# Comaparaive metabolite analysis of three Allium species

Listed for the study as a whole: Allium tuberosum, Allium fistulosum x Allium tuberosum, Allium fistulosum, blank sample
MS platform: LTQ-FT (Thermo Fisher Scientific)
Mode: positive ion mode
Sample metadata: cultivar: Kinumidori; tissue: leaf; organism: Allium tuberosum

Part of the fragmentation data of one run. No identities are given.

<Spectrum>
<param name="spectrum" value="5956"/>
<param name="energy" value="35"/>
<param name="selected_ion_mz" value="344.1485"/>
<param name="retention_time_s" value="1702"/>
<mzs>145.097 177.025</mzs>
<intensities>7.0 100.0</intensities>
</Spectrum>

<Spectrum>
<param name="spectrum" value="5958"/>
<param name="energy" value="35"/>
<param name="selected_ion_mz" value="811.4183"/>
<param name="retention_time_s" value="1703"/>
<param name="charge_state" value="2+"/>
<mzs>665.833 666.515 680.096 680.999 722.616 727.681 736.577 737.487 787.877 788.601 793.228 794.102 801.654 994.467 995.415 1065.447 1066.482 1164.510 1165.522 1166.522 1221.578 1222.596</mzs>
<intensities>6.7 7.8 55.1 10.0 12.1 4.2 100.0 19.9 11.9 12.6 8.7 5.3 6.4 3.8 3.0 7.5 5.6 16.1 10.7 3.7 6.3 5.2</intensities>
</Spectrum>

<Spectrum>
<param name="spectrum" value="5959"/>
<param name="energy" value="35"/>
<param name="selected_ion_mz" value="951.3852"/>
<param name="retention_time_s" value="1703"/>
<mzs>721.308 739.275 757.266 796.248 828.199 901.268 919.231</mzs>
<intensities>5.4 3.9 23.3 6.2 8.5 2.4 100.0</intensities>
</Spectrum>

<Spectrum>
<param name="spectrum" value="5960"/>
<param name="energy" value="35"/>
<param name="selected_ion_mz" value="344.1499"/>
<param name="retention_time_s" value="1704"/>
<mzs>145.080 177.045</mzs>
<intensities>6.3 100.0</intensities>
</Spectrum>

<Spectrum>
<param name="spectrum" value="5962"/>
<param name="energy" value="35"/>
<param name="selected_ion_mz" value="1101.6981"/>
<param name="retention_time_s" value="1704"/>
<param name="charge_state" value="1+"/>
<mzs>339.257 485.241 486.241 487.209 504.313 607.365 647.234 648.322 665.253 666.237 874.596 891.623 892.428 893.373 970.447 971.491 989.485 1043.327 1044.433 1074.879 1083.692 1084.593</mzs>
<intensities>10.5 18.0 18.0 7.4 3.7 7.8 27.9 15.5 100.0 56.5 4.0 8.5 10.2 6.6 5.1 6.5 3.6 7.7 17.2 3.1 16.4 32.0</intensities>
</Spectrum>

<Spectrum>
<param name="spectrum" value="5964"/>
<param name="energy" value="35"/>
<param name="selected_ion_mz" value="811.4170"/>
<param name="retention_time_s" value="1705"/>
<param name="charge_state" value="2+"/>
<mzs>308.208 666.088 666.927 679.785 680.525 722.660 728.043 736.603 737.543 788.120 789.064 792.784 793.557 801.729 994.538 1065.442 1066.572 1164.566 1165.538 1166.534 1221.529 1222.571</mzs>
<intensities>3.2 12.1 2.5 24.7 27.5 13.3 5.3 100.0 15.4 20.5 3.8 3.1 8.8 5.6 3.3 7.2 3.9 16.1 11.3 3.5 6.4 4.7</intensities>
</Spectrum>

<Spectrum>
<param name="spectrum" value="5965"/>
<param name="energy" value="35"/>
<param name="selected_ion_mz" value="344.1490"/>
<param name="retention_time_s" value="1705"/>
<mzs>145.044 177.064</mzs>
<intensities>6.2 100.0</intensities>
</Spectrum>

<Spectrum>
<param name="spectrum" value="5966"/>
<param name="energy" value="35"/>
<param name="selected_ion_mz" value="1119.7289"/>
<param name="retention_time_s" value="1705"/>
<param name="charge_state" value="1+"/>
<mzs>448.258 681.603 751.728 783.572 793.996 795.153 796.520 802.261 845.593 939.461 945.291 951.094 968.062 974.714 1055.684 1057.200 1087.281 1105.064</mzs>
<intensities>21.0 21.8 67.3 31.1 5.7 79.1 29.6 62.5 22.8 58.2 18.3 10.8 32.8 24.2 84.9 50.4 9.0 100.0</intensities>
</Spectrum>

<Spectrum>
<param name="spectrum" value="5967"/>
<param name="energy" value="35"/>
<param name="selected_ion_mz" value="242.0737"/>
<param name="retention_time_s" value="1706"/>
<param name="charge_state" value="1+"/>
<mzs>113.039 115.074 149.124 157.010 166.116 166.873 169.896 171.218 172.207 182.209 184.161 185.186 196.047 197.178 198.994 200.200 201.052 214.114 219.196 223.145 224.154 227.213</mzs>
<intensities>14.5 7.4 14.6 24.2 7.8 26.4 7.3 6.4 19.3 18.4 11.8 9.2 22.5 14.3 46.3 33.5 42.2 43.8 15.6 11.2 100.0 19.6</intensities>
</Spectrum>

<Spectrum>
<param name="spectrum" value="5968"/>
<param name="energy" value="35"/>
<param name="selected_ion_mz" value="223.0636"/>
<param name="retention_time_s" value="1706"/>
<mzs>207.038 208.959</mzs>
<intensities>100.0 6.8</intensities>
</Spectrum>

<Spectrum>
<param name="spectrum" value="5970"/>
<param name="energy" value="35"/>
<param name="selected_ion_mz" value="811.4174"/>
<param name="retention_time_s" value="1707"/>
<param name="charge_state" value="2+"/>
<mzs>308.206 666.039 666.928 680.074 681.070 722.574 727.667 736.326 737.004 738.000 788.129 789.128 792.789 793.680 801.725 994.469 1065.533 1066.563 1164.551 1165.546 1221.537 1222.581</mzs>
<intensities>5.0 18.3 5.2 84.1 11.9 19.0 9.4 90.6 100.0 7.1 31.2 6.9 4.6 12.3 11.7 5.8 11.2 6.9 25.0 15.7 10.0 6.4</intensities>
</Spectrum>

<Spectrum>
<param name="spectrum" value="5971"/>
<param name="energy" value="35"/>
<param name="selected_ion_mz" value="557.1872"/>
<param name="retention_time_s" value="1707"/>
<mzs>231.171 413.036 434.993 453.147 455.179 471.066 472.272 488.469 496.921 502.399 508.930 511.050 513.042 513.944 520.191 524.276 535.836 536.718 538.352 539.238 540.259 544.961</mzs>
<intensities>6.2 6.9 8.0 5.5 6.3 92.3 5.7 5.8 6.8 17.3 5.4 8.0 100.0 14.4 6.9 5.4 5.3 5.5 7.2 17.5 8.5 9.3</intensities>
</Spectrum>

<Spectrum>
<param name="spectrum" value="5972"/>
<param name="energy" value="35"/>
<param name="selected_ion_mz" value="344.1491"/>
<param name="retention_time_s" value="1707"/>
<mzs>145.046 177.100</mzs>
<intensities>6.8 100.0</intensities>
</Spectrum>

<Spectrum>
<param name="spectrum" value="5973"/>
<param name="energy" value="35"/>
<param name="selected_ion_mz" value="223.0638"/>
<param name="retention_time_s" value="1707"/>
<mzs>207.028 208.991</mzs>
<intensities>100.0 6.7</intensities>
</Spectrum>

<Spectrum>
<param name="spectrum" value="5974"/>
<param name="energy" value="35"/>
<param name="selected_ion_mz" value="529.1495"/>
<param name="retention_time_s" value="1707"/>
<mzs>281.174 378.122 385.069 415.223 419.658 424.031 438.532 441.135 441.958 443.248 456.913 464.753 466.935 469.207 469.889 482.708 484.310 485.144 493.197 510.317 511.212 514.197</mzs>
<intensities>26.4 13.6 21.7 11.3 20.5 43.0 11.8 9.2 56.5 32.7 100.0 49.5 9.5 12.5 51.5 25.5 9.1 47.1 16.7 20.8 81.6 16.5</intensities>
</Spectrum>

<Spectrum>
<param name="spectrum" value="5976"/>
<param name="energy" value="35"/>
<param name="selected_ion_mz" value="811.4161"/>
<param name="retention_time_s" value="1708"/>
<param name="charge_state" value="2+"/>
<mzs>666.077 666.979 680.009 680.983 722.597 723.405 727.654 736.626 737.547 788.133 789.091 793.579 801.630 994.529 995.538 1065.480 1066.521 1164.578 1165.562 1166.590 1221.673 1222.597</mzs>
<intensities>11.8 3.5 40.2 11.6 10.8 2.6 4.4 100.0 17.1 17.7 4.2 5.5 4.8 4.5 2.6 7.9 3.5 15.9 9.8 3.1 7.0 3.3</intensities>
</Spectrum>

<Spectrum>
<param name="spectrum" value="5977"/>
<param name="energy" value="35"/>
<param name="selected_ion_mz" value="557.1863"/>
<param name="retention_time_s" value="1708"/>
<mzs>231.023 435.079 435.982 455.525 469.182 471.070 472.116 493.124 495.077 496.901 501.180 505.718 509.208 513.133 514.326 520.938 531.952 538.453 539.208 540.340 541.294 545.325</mzs>
<intensities>3.3 8.2 3.2 4.7 14.2 88.6 5.6 3.7 5.0 2.9 3.0 4.8 3.1 100.0 4.8 3.6 3.0 8.9 16.9 5.2 4.4 9.9</intensities>
</Spectrum>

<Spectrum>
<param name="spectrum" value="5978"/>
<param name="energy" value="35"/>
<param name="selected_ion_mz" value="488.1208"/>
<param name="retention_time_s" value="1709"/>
<mzs>149.025 205.122 223.121 230.904 265.249 266.210 314.978 398.226 400.117 423.920 428.946 441.973 443.068 444.261 445.814 447.026 456.317 469.317 470.127 471.045 472.162 479.249</mzs>
<intensities>42.3 7.6 100.0 3.8 4.4 4.1 4.7 4.8 5.6 4.0 3.9 17.5 4.5 4.3 4.7 28.2 3.8 9.4 19.7 4.4 26.5 4.7</intensities>
</Spectrum>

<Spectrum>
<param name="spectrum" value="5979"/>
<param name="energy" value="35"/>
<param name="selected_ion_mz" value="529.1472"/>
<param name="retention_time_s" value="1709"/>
<mzs>263.274 281.082 369.038 375.126 423.920 442.194 442.974 447.375 456.804 464.669 467.264 469.264 469.925 473.236 482.557 485.148 487.733 511.047 512.989 513.965 514.910 520.053</mzs>
<intensities>13.9 17.2 8.6 17.7 19.1 30.2 12.9 9.1 100.0 62.1 9.2 22.3 63.2 11.0 9.3 31.2 44.6 76.3 20.8 10.1 11.7 8.7</intensities>
</Spectrum>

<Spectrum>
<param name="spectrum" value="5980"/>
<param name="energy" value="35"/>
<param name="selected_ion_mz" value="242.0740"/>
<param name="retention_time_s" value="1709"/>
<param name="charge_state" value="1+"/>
<mzs>96.961 131.163 157.081 163.159 167.156 167.986 169.016 175.967 197.211 197.991 199.033 200.016 200.961 203.983 206.220 209.822 213.063 214.119 225.019 228.140 228.789 236.148</mzs>
<intensities>12.6 12.2 12.1 9.0 12.2 35.1 8.1 14.8 32.8 28.9 24.0 66.5 100.0 79.9 17.6 17.2 23.9 36.9 8.9 23.8 53.4 7.2</intensities>
</Spectrum>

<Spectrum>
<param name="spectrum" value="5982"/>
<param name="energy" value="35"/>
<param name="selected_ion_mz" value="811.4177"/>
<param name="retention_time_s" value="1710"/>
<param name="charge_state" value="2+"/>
<mzs>308.235 666.010 679.805 680.470 722.704 727.634 736.313 736.986 737.970 788.124 788.940 793.167 793.999 801.800 994.486 1065.529 1066.422 1164.519 1165.505 1166.631 1221.543 1222.577</mzs>
<intensities>5.8 19.8 47.5 47.6 25.3 5.5 100.0 98.1 8.2 29.9 9.3 11.6 7.6 9.2 7.5 12.5 6.0 26.2 13.6 6.5 11.6 5.7</intensities>
</Spectrum>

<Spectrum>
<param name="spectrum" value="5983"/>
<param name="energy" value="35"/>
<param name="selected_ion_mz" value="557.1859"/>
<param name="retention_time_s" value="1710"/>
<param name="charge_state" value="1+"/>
<mzs>404.834 434.814 435.861 455.129 461.655 469.117 470.260 471.141 472.198 495.217 497.167 502.759 512.352 513.121 514.175 538.324 539.222 539.914 541.067 541.989 545.637 546.251</mzs>
<intensities>4.9 3.8 4.9 7.1 7.8 8.5 6.5 98.4 7.4 7.2 3.6 4.0 7.6 100.0 5.4 9.1 17.2 4.6 3.8 6.0 4.3 4.3</intensities>
</Spectrum>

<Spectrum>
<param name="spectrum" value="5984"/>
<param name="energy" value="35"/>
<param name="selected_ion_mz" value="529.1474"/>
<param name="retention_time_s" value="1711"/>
<mzs>263.204 279.056 281.080 306.080 366.167 367.124 401.069 414.199 423.898 436.923 439.180 442.258 443.246 456.900 464.930 482.932 485.314 488.077 493.075 500.392 511.271 513.246</mzs>
<intensities>22.7 11.7 47.8 11.0 28.1 16.0 15.0 11.1 67.0 19.7 12.4 67.1 54.8 100.0 51.1 23.0 36.5 33.1 21.0 12.8 47.0 13.9</intensities>
</Spectrum>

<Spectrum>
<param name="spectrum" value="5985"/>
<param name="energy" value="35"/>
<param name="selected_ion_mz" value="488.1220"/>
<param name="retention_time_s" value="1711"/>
<mzs>149.066 204.799 222.991 240.290 265.188 356.177 397.801 399.192 400.056 406.718 434.048 441.885 443.199 447.089 452.147 455.885 459.758 467.314 469.005 469.996 470.932 472.026</mzs>
<intensities>43.7 11.4 100.0 3.5 6.6 3.9 3.7 8.3 15.2 8.1 5.1 16.8 4.0 10.9 4.4 5.1 8.7 4.8 15.4 51.0 9.8 27.8</intensities>
</Spectrum>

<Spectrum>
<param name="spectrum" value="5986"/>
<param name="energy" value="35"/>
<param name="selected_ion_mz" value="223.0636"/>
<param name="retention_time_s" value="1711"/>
<mzs>207.085 209.092</mzs>
<intensities>100.0 7.1</intensities>
</Spectrum>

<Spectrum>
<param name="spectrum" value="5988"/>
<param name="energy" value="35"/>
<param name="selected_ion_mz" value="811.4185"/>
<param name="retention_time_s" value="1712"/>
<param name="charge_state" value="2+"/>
<mzs>666.056 666.974 680.049 681.034 722.442 723.187 728.183 736.314 737.058 788.126 789.182 793.389 794.148 801.727 994.484 1065.506 1066.533 1164.605 1165.540 1166.594 1221.479 1222.573</mzs>
<intensities>17.2 3.9 75.3 15.9 11.8 12.0 5.0 92.8 100.0 28.2 6.6 8.6 5.7 12.5 6.5 11.8 5.3 23.4 15.4 4.9 10.3 7.1</intensities>
</Spectrum>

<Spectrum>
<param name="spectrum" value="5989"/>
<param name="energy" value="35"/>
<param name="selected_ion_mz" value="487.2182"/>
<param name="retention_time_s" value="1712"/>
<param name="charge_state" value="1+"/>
<mzs>189.045 221.187 239.112 249.094 265.052 282.928 377.060 395.181 398.967 400.298 407.196 413.058 415.139 426.806 430.805 433.220 440.990 443.074 450.909 468.553 469.157 471.092</mzs>
<intensities>2.3 2.8 2.9 2.5 5.6 2.5 2.2 3.0 13.0 4.1 2.9 14.4 3.1 2.7 3.8 4.3 2.6 4.0 14.0 10.3 100.0 17.0</intensities>
</Spectrum>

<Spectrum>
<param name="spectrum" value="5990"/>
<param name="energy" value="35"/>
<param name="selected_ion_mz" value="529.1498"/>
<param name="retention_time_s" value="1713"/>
<mzs>263.316 281.155 343.276 358.245 422.873 423.840 438.280 442.915 464.466 469.767 472.104 482.098 483.112 484.164 485.290 488.091 493.114 497.392 510.349 511.162 513.124 514.122</mzs>
<intensities>21.9 47.6 15.2 12.5 30.2 49.1 19.7 22.2 47.8 87.0 12.0 29.6 25.9 13.1 37.1 12.1 15.8 20.1 46.5 100.0 30.4 21.1</intensities>
</Spectrum>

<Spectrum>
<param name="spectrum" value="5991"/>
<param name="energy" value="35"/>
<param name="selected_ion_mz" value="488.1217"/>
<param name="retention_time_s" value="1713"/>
<mzs>149.126 205.020 223.146 239.817 265.027 325.037 377.786 395.267 399.305 400.275 413.895 434.507 442.139 443.340 447.069 451.171 452.029 455.904 469.016 470.067 471.843 473.010</mzs>
<intensities>41.9 5.5 100.0 6.3 9.6 5.5 5.1 4.8 11.1 12.8 7.3 8.7 17.9 7.9 12.0 6.8 7.5 6.6 26.2 60.9 38.6 5.4</intensities>
</Spectrum>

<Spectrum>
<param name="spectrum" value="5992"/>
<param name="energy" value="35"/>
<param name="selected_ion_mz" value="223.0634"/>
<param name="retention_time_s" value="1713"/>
<mzs>207.066 209.031</mzs>
<intensities>100.0 7.1</intensities>
</Spectrum>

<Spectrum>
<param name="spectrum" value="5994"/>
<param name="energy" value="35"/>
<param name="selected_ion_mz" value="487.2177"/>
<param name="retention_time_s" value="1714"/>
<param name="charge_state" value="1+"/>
<mzs>221.153 238.220 239.158 248.991 265.142 377.095 378.972 399.082 412.931 431.155 433.173 451.112 468.923 471.022 471.914</mzs>
<intensities>3.1 3.3 2.6 3.0 2.9 3.5 2.1 12.7 10.8 2.8 6.5 16.4 100.0 14.0 2.1</intensities>
</Spectrum>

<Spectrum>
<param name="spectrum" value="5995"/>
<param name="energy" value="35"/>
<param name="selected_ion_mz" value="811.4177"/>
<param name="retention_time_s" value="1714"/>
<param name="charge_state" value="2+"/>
<mzs>665.805 666.550 680.097 681.004 722.356 723.049 727.714 736.610 737.510 788.114 789.079 793.191 794.098 801.991 994.522 1065.430 1066.496 1164.472 1165.515 1166.575 1221.624 1222.648</mzs>
<intensities>8.0 6.7 45.6 8.9 6.8 7.1 4.6 100.0 18.2 16.9 3.3 8.2 3.2 4.9 3.9 7.0 4.9 13.4 10.5 2.9 6.2 3.3</intensities>
</Spectrum>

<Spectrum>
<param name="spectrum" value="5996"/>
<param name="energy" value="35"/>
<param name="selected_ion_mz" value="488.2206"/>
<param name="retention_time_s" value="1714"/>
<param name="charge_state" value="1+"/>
<mzs>149.138 223.035 240.224 266.128 326.072 399.231 400.109 401.104 401.735 407.236 413.880 414.828 426.013 428.145 431.114 434.127 442.105 446.865 452.091 456.340 470.015 472.053</mzs>
<intensities>41.6 79.3 5.1 5.0 4.9 5.2 15.7 8.0 4.2 5.8 8.8 4.9 4.5 4.5 6.1 9.7 17.3 14.6 12.4 5.0 100.0 26.2</intensities>
</Spectrum>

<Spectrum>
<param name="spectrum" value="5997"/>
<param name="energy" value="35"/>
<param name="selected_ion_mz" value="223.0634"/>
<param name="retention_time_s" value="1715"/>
<mzs>207.039 209.025</mzs>
<intensities>100.0 7.9</intensities>
</Spectrum>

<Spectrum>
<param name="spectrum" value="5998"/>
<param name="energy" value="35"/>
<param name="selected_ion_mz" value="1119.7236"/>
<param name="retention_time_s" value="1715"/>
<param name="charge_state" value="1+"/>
<mzs>407.272 455.392 471.399 558.055 621.327 662.254 679.278 700.930 735.459 739.544 743.106 830.073 879.424 883.340 925.145 1091.705 1100.821 1102.078 1105.267</mzs>
<intensities>11.2 16.1 49.7 28.9 24.6 24.4 59.9 37.5 14.9 36.1 28.2 28.0 40.4 18.4 15.0 100.0 41.7 28.1 24.7</intensities>
</Spectrum>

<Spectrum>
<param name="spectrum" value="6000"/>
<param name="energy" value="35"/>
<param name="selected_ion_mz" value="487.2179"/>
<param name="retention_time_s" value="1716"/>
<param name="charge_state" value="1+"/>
<mzs>238.015 239.191 245.021 249.069 263.055 265.053 287.083 325.020 377.143 379.014 394.998 399.136 400.020 407.199 413.090 430.844 433.230 443.203 451.016 468.514 469.139 471.023</mzs>
<intensities>2.1 3.0 2.3 4.0 2.8 8.8 2.0 3.3 2.7 3.1 3.4 16.3 2.6 3.3 14.9 3.2 6.0 3.7 26.8 14.8 100.0 15.9</intensities>
</Spectrum>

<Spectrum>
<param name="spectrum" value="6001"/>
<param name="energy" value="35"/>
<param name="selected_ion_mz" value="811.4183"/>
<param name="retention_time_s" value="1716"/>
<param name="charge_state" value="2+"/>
<mzs>308.244 666.093 667.066 680.063 681.023 722.584 723.525 728.214 736.625 737.563 788.135 789.077 793.613 801.945 994.474 1065.416 1066.516 1164.509 1165.552 1166.613 1221.566 1222.524</mzs>
<intensities>2.0 12.8 2.1 45.7 9.6 12.1 3.0 2.4 100.0 16.4 17.9 4.2 7.7 4.9 3.9 5.5 3.5 14.0 10.0 3.4 5.8 4.1</intensities>
</Spectrum>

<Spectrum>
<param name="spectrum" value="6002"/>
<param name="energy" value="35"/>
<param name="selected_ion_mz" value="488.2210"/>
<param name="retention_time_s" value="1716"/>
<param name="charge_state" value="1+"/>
<mzs>148.887 204.804 222.955 265.092 266.137 326.071 377.299 399.069 400.087 423.923 433.758 434.707 442.070 451.938 456.418 464.901 465.689 469.228 470.019 471.501 472.129 473.030</mzs>
<intensities>14.7 5.5 59.0 11.2 11.3 7.5 5.2 10.6 29.1 8.9 5.1 6.1 12.7 24.2 8.2 6.4 9.6 9.8 100.0 19.6 38.6 12.7</intensities>
</Spectrum>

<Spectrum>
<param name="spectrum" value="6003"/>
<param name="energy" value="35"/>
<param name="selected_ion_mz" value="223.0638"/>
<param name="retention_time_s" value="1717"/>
<mzs>207.015 208.961</mzs>
<intensities>100.0 7.5</intensities>
</Spectrum>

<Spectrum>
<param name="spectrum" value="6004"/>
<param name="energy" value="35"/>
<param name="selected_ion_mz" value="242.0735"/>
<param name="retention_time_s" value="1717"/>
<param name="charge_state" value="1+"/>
<mzs>114.060 125.020 166.151 167.111 167.874 169.022 172.215 182.081 183.169 196.104 196.819 198.155 198.797 200.018 201.018 204.049 206.178 212.212 214.148 221.124 224.230 225.129</mzs>
<intensities>24.3 15.1 22.3 16.9 12.7 10.5 18.3 26.0 9.1 46.9 25.3 39.0 23.4 7.7 65.3 35.7 33.1 15.0 55.6 12.8 100.0 28.0</intensities>
</Spectrum>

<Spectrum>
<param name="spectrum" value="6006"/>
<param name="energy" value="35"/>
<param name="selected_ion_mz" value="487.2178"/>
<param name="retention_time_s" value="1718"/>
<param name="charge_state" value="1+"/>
<mzs>189.063 238.247 239.249 249.048 263.084 265.120 376.962 383.110 395.068 397.042 399.001 400.062 407.023 413.099 430.935 433.123 441.335 451.044 468.966 471.056 472.029</mzs>
<intensities>3.4 3.1 3.2 3.6 2.0 10.2 3.7 2.4 2.9 4.4 19.6 2.7 4.7 11.8 4.8 6.7 2.5 20.8 100.0 13.2 2.1</intensities>
</Spectrum>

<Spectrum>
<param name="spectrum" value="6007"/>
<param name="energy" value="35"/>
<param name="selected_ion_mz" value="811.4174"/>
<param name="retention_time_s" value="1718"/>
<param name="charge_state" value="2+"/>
<mzs>666.093 666.973 679.830 680.495 722.660 723.557 728.063 736.319 737.024 737.992 788.132 789.062 793.236 801.686 994.418 1065.341 1066.584 1164.544 1165.476 1166.558 1221.597 1222.614</mzs>
<intensities>21.8 5.3 43.1 51.7 20.0 5.4 8.4 78.7 100.0 7.9 30.9 6.9 12.0 12.8 5.4 14.0 7.3 26.0 17.5 5.9 10.6 8.6</intensities>
</Spectrum>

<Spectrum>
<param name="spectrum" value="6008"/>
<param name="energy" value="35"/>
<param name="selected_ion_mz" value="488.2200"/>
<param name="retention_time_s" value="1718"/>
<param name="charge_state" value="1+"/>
<mzs>149.167 223.138 239.169 240.025 264.989 266.109 326.267 349.217 398.994 400.149 401.104 413.655 430.977 434.717 442.090 446.923 452.135 456.772 469.337 469.995 471.925 473.076</mzs>
<intensities>12.1 15.6 4.1 6.5 15.6 16.4 4.7 3.1 17.0 23.3 6.9 7.1 7.0 4.8 15.6 10.9 14.4 5.1 13.8 100.0 41.1 5.1</intensities>
</Spectrum>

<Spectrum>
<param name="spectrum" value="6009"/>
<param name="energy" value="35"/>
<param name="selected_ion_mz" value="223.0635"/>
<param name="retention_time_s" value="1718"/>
<mzs>207.044 209.024</mzs>
<intensities>100.0 7.4</intensities>
</Spectrum>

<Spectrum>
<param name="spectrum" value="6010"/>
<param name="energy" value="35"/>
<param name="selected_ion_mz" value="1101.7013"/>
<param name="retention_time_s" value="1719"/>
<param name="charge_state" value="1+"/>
<mzs>339.263 391.272 485.341 486.243 504.202 536.270 607.228 608.333 647.295 648.330 665.239 666.275 891.366 892.430 893.307 971.465 989.556 1043.657 1044.421 1074.333 1083.616 1084.668</mzs>
<intensities>12.3 8.0 19.7 20.4 5.3 4.3 9.6 4.6 24.0 26.5 100.0 92.6 5.1 9.7 10.3 8.4 5.4 11.4 21.8 5.3 14.0 38.4</intensities>
</Spectrum>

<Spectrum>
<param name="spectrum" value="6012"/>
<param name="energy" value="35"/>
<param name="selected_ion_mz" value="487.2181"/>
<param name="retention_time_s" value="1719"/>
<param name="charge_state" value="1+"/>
<mzs>238.198 249.146 262.972 265.145 325.057 343.239 376.936 397.138 399.106 400.144 407.028 413.013 430.974 432.713 433.326 443.149 450.879 455.143 469.039 470.253 470.979 472.130</mzs>
<intensities>5.6 4.7 4.5 13.6 6.3 2.5 3.4 3.7 26.7 3.3 3.5 11.4 5.9 2.4 5.7 3.0 17.7 2.3 100.0 3.5 24.1 4.3</intensities>
</Spectrum>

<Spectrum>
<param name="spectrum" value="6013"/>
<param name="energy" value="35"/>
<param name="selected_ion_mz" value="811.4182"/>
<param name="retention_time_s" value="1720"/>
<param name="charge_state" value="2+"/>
<mzs>665.776 666.545 679.858 680.491 722.622 723.634 727.720 736.592 737.570 787.770 788.500 793.309 794.105 801.774 994.418 1065.423 1066.417 1164.547 1165.533 1166.667 1221.576 1222.572</mzs>
<intensities>8.2 7.8 22.7 26.9 12.8 2.4 2.5 100.0 20.3 9.6 11.8 7.8 3.2 6.2 3.2 7.2 3.8 16.3 9.6 3.4 5.8 4.3</intensities>
</Spectrum>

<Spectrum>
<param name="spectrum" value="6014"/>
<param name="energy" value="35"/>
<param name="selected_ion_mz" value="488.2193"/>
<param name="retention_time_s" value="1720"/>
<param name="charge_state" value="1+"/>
<mzs>149.049 223.172 249.063 250.038 265.078 266.179 325.376 398.035 399.267 400.074 401.079 407.715 414.072 432.071 433.774 435.227 441.991 446.921 451.957 469.878 471.338 472.099</mzs>
<intensities>8.3 15.6 6.6 4.4 7.4 7.3 6.1 5.9 15.8 29.2 16.1 5.2 6.3 7.1 4.9 5.3 21.9 13.3 30.2 100.0 7.5 36.3</intensities>
</Spectrum>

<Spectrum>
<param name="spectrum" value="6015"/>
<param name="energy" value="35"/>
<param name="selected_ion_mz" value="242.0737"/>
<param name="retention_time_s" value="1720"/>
<mzs>135.108 165.977 168.174 172.213 182.125 184.018 195.789 198.984 200.149 201.095 202.797 203.888 204.987 206.029 211.828 213.154 214.082 223.040 224.244 226.952 229.955 234.034</mzs>
<intensities>5.3 16.7 21.9 5.5 12.7 19.3 21.8 9.9 14.7 56.5 17.3 45.1 14.7 65.7 12.1 30.6 52.5 7.6 100.0 13.1 24.2 14.4</intensities>
</Spectrum>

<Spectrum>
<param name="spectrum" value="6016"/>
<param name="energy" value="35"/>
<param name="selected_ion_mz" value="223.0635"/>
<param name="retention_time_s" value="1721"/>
<mzs>207.072 209.088</mzs>
<intensities>100.0 7.0</intensities>
</Spectrum>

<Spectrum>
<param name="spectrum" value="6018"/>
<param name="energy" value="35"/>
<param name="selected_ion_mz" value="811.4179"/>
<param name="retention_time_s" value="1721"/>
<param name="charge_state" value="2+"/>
<mzs>308.199 665.799 666.536 680.043 680.984 722.418 723.236 727.648 736.573 737.484 788.159 793.418 801.375 801.976 994.430 1065.429 1066.489 1164.505 1165.599 1166.552 1221.642 1222.663</mzs>
<intensities>2.5 7.0 7.3 48.8 9.4 7.1 5.3 4.1 100.0 22.3 17.6 9.8 2.2 3.1 4.2 6.9 2.9 15.0 9.8 3.4 6.6 3.6</intensities>
</Spectrum>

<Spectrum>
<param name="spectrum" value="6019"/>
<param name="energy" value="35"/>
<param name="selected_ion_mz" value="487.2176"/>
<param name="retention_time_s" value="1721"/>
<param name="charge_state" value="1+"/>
<mzs>239.221 249.141 265.133 282.728 325.120 357.095 383.117 397.128 399.010 400.042 413.070 427.150 430.935 432.945 441.136 443.254 450.990 459.396 468.953 469.738 470.997 472.112</mzs>
<intensities>3.3 7.3 18.4 3.2 9.9 2.6 4.0 5.9 47.0 8.3 5.6 3.0 7.0 6.2 5.2 3.6 18.6 3.2 100.0 5.5 37.0 4.2</intensities>
</Spectrum>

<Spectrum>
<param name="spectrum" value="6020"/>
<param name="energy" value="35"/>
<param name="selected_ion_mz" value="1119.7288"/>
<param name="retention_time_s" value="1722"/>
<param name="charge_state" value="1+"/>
<mzs>540.038 705.472 838.367 1027.168 1063.630 1094.779</mzs>
<intensities>11.9 22.1 83.5 27.3 55.0 100.0</intensities>
</Spectrum>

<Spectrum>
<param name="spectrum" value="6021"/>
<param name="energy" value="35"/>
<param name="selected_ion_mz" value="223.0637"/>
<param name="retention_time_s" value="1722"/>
<mzs>207.063 208.986</mzs>
<intensities>100.0 7.1</intensities>
</Spectrum>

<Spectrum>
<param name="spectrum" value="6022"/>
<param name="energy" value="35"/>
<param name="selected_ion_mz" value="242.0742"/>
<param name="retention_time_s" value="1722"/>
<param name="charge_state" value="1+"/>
<mzs>143.059 154.003 165.861 169.085 173.180 178.205 188.061 191.146 196.155 200.970 204.027 206.252 210.169 211.179 212.094 214.155 215.129 223.045 224.171 225.181 227.206 232.946</mzs>
<intensities>18.0 9.8 7.0 57.3 7.8 29.1 23.0 10.2 46.0 27.4 43.1 59.9 16.7 12.2 23.6 35.7 10.3 10.8 100.0 59.3 33.0 39.3</intensities>
</Spectrum>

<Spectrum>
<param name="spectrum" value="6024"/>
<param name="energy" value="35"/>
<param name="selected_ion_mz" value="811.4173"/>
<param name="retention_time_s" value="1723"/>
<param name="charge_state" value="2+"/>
<mzs>666.132 679.818 680.514 722.614 723.449 728.087 736.312 737.022 788.107 789.025 793.279 794.142 801.741 994.453 995.553 1065.527 1066.513 1164.580 1165.545 1166.638 1221.546 1222.647</mzs>
<intensities>23.0 38.5 45.5 19.3 4.6 7.1 86.7 100.0 25.4 7.7 12.8 6.9 11.7 6.1 3.7 11.8 5.4 24.3 15.8 6.0 9.9 6.5</intensities>
</Spectrum>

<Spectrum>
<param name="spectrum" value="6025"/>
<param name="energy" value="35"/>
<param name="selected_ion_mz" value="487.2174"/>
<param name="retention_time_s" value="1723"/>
<mzs>239.261 249.048 265.114 282.867 325.053 382.984 397.189 399.100 400.158 401.245 413.050 431.064 433.338 441.050 443.033 446.183 451.112 455.075 469.160 471.138 472.009 478.222</mzs>
<intensities>11.0 15.9 56.1 15.3 14.4 5.8 9.3 100.0 18.4 6.8 11.0 5.8 12.2 17.5 10.7 5.8 21.5 15.3 89.8 86.7 9.1 6.4</intensities>
</Spectrum>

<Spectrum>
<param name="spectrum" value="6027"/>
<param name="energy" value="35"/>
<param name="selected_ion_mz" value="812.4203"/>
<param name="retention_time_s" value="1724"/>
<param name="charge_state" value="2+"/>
<mzs>666.340 667.082 680.213 680.991 722.972 723.717 728.735 736.528 737.275 738.022 789.033 794.124 794.862 802.695 1066.587 1067.549 1164.548 1165.554 1166.595 1167.581 1222.640 1223.630</mzs>
<intensities>4.1 14.3 23.6 49.1 7.3 11.7 4.8 20.1 100.0 34.0 27.1 12.8 4.7 9.5 6.9 5.2 6.1 11.4 16.8 4.0 3.8 7.0</intensities>
</Spectrum>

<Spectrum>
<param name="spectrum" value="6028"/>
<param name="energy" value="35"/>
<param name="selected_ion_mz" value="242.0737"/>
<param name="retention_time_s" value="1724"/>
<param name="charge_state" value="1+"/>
<mzs>95.030 140.129 150.143 152.200 157.175 165.928 167.194 167.920 169.127 185.117 196.031 197.915 201.104 204.207 205.944 207.077 212.060 214.057 215.998 219.158 223.752 225.257</mzs>
<intensities>8.3 12.3 6.7 16.4 28.5 6.7 24.3 23.5 16.4 24.4 42.3 6.7 37.1 20.2 11.1 13.2 13.3 45.0 7.1 33.6 100.0 54.5</intensities>
</Spectrum>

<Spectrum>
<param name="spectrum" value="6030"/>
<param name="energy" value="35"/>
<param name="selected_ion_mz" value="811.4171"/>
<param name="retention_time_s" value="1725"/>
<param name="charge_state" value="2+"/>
<mzs>666.032 667.072 680.068 680.999 722.624 727.786 736.570 737.465 788.166 789.135 793.247 793.959 801.725 994.511 995.465 1065.487 1066.457 1164.552 1165.535 1166.530 1221.567 1222.603</mzs>
<intensities>11.0 3.8 50.5 9.5 12.8 6.2 100.0 17.6 18.4 4.7 7.5 3.5 4.3 3.2 2.4 4.9 2.9 15.6 9.0 3.9 5.9 4.1</intensities>
</Spectrum>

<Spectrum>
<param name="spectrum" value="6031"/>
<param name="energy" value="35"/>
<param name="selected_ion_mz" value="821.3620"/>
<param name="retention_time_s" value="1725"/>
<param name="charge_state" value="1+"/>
<mzs>474.227 494.277 506.247 627.164 641.262 659.125 788.657 789.327 803.042</mzs>
<intensities>2.3 5.0 27.4 4.8 2.1 100.0 5.8 14.0 3.5</intensities>
</Spectrum>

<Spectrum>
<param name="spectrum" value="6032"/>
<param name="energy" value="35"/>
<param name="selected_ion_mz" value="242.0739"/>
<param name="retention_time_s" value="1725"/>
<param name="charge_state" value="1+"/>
<mzs>133.109 144.138 154.202 166.083 167.067 169.110 175.931 183.968 185.230 196.078 197.944 199.068 200.124 203.986 212.187 212.905 214.063 221.172 223.150 224.216 225.283 229.212</mzs>
<intensities>9.2 10.7 11.8 28.3 9.8 8.8 17.9 10.9 9.1 14.6 9.0 14.6 22.7 22.6 12.0 9.1 10.5 31.2 10.4 100.0 35.8 8.6</intensities>
</Spectrum>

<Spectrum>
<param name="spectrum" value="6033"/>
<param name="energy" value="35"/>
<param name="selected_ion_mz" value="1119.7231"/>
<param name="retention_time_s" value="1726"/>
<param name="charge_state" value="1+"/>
<mzs>672.471 679.253 681.461 819.207 837.906 909.377 982.560 1053.463 1083.834 1087.343 1100.958 1101.693</mzs>
<intensities>12.5 6.6 7.0 21.7 9.1 17.1 5.0 7.9 100.0 28.5 44.4 5.4</intensities>
</Spectrum>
